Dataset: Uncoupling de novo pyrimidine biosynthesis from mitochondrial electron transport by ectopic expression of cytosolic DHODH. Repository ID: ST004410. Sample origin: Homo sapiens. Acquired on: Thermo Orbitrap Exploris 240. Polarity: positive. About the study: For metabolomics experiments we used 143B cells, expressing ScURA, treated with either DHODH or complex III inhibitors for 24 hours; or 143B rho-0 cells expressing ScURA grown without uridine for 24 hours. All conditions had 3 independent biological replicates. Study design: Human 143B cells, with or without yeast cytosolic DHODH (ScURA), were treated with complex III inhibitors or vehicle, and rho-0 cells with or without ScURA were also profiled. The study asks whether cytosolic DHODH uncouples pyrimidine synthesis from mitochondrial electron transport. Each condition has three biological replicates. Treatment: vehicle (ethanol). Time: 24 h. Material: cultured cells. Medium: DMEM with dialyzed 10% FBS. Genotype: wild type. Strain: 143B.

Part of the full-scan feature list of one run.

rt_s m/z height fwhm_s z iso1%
348 282.120 2.0e5 16 - -
348 98.060 8.9e4 42 - -
349 116.064 2.4e5 7 - -
349 279.093 8.4e4 25 - -
350 90.091 8.3e5 5 - -
351 195.123 6.4e5 7 - -
351 217.107 1.1e5 10 - -
351 355.206 9.6e4 20 - -
352 116.058 1.0e5 22 - -
352 258.011 1.0e5 16 - -
352 498.281 1.2e5 17 - -
352 333.056 8.4e4 6 - -
353 117.068 8.3e5 17 - -
353 373.075 8.0e4 19 - -
353 175.133 7.2e4 21 - -
354 72.081 1.1e6 7 - -
354 231.134 3.4e5 18 - -
354 150.112 1.4e5 16 - -
354 275.098 9.3e4 6 - -
354 453.046 7.7e4 17 - -
354 241.959 6.9e4 10 - -
355 138.053 6.2e5 17 - -
355 116.076 4.6e5 10 - -
355 253.116 2.8e5 14 - -
355 116.079 1.8e5 13 - -
355 198.089 9.8e4 25 - -
355 116.040 8.4e4 18 - -
356 118.075 9.3e5 23 - -
356 182.081 5.4e5 6 - -
356 166.072 4.5e5 7 - -
356 157.097 1.6e5 20 - -
356 154.026 1.2e5 18 - -
356 573.146 7.8e4 31 - -
357 190.107 8.8e5 4 - -
357 160.034 4.4e5 19 - -
357 309.148 3.4e5 16 1 25
357 283.122 8.1e4 22 - -
358 188.054 1.4e5 14 - -
358 169.017 1.0e5 20 - -
358 279.159 8.2e4 6 - -
